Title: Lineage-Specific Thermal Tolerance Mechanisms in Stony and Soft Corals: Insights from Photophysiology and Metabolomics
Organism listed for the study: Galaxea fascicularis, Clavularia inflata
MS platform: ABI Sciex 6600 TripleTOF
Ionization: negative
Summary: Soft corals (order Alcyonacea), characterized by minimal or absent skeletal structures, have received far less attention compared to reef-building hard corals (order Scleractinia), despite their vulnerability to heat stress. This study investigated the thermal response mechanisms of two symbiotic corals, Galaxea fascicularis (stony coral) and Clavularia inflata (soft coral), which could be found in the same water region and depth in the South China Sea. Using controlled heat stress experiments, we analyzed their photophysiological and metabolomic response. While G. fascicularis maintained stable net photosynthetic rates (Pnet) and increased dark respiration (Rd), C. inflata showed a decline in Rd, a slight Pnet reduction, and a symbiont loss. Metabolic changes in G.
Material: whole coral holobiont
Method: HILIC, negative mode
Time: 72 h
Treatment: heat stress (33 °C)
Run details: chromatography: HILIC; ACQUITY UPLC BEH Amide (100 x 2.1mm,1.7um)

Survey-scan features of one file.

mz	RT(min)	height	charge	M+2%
268.9969	4.05	2.2e4	-	-
333.0489	4.05	5.8e3	-	-
594.3601	4.06	1.1e4	1	7
657.3546	4.06	1.0e4	1	-
604.2868	4.06	5.6e3	1	-
469.0981	4.06	5.6e3	-	-
630.3397	4.06	2.6e3	-	-
424.1186	4.07	2.7e3	1	26
838.3978	4.07	2.6e3	1	-
741.3293	4.08	3.5e3	1	-
220.0817	4.09	8.6e3	-	-
202.0527	4.09	6.1e3	-	-
337.9049	4.09	3.9e3	-	-
119.0345	4.09	2.6e3	-	-
256.0584	4.10	2.3e4	1	35
467.1316	4.10	7.2e3	-	-
116.9299	4.10	6.1e3	-	-
485.1429	4.10	2.4e3	1	-
431.2276	4.13	2.9e3	1	-
244.0818	4.14	5.3e3	-	-
428.2495	4.15	3.7e3	1	-
490.2314	4.16	3.7e3	1	-
406.1659	4.16	2.4e3	-	-
620.2968	4.17	2.9e3	-	-
221.0919	4.19	4.9e3	-	-
613.3176	4.19	4.5e3	-	-
222.0966	4.19	2.8e3	1	-
158.1184	4.20	3.5e3	-	-
186.1494	4.20	3.3e3	-	-
283.0297	4.21	2.8e3	-	-
282.0837	4.22	5.6e3	-	-
332.1455	4.22	4.8e3	1	-
665.2712	4.22	2.4e3	-	-
284.1719	4.23	5.5e3	1	-
332.1437	4.24	4.9e3	1	-
283.0277	4.24	3.3e3	-	-
61.9887	4.25	3.0e4	-	-
236.9916	4.26	6.7e3	-	-
219.0048	4.26	6.4e3	-	-
333.0487	4.26	6.2e3	1	-
359.0134	4.27	2.9e4	1	21
317.0030	4.27	8.0e3	1	26
462.2317	4.27	5.8e3	1	-
344.0369	4.27	4.7e3	-	-
375.9940	4.27	2.8e3	-	-
302.0268	4.27	2.8e3	-	-
299.0048	4.27	2.3e3	-	-
265.1470	4.28	1.4e4	1	5
343.0360	4.28	1.1e4	-	-
220.9951	4.28	6.7e3	-	-
301.0256	4.28	6.7e3	-	-
332.9804	4.28	5.1e3	1	-
76.9699	4.28	4.1e3	-	-
372.1763	4.29	1.2e4	1	-
246.0643	4.29	6.7e3	-	-
212.0863	4.29	6.3e3	-	-
259.0129	4.29	5.3e3	1	-
345.0342	4.29	4.4e3	-	-
281.0984	4.29	4.2e3	-	-
1053.5767	4.29	3.8e3	-	-
157.0351	4.29	3.1e3	-	-
746.4062	4.29	2.8e3	-	-
388.0758	4.29	2.6e3	1	-
370.0767	4.29	2.5e3	1	-
404.0521	4.29	2.4e3	-	-
517.0009	4.29	2.3e3	1	-
274.9929	4.29	2.3e3	-	-
288.0759	4.30	3.4e4	1	3
272.0984	4.30	2.5e4	1	19
374.9912	4.30	2.0e4	-	-
174.9921	4.30	1.7e4	-	-
430.0864	4.30	8.1e3	1	-
159.0144	4.30	6.5e3	-	-
446.0638	4.30	5.6e3	1	-
343.1707	4.30	3.2e3	1	-
296.0706	4.30	2.5e3	-	-
359.1496	4.30	2.4e3	-	-
323.0814	4.31	1.0e4	1	-
467.1327	4.31	6.3e3	-	-
246.0443	4.31	6.0e3	-	-
444.2452	4.31	4.7e3	1	-
186.0411	4.31	3.9e3	-	-
142.0504	4.31	2.7e3	-	-
732.4374	4.31	2.3e3	1	-
164.0715	4.32	1.4e4	1	-
179.0558	4.32	5.9e3	-	-
304.0978	4.32	4.0e3	-	-
160.0612	4.32	2.7e3	-	-
283.1635	4.33	7.9e3	1	-
129.6809	4.33	2.9e3	-	-
247.1657	4.34	2.9e4	-	-
410.2488	4.34	2.8e4	1	-
881.5525	4.34	1.6e4	-	-
529.3119	4.34	1.5e4	-	-
178.0716	4.34	1.1e4	-	-
295.1505	4.34	6.1e3	1	-
685.3179	4.34	4.2e3	1	9
1020.5876	4.34	4.2e3	1	-
949.6407	4.34	4.0e3	1	-
60.0173	4.34	3.4e3	-	-
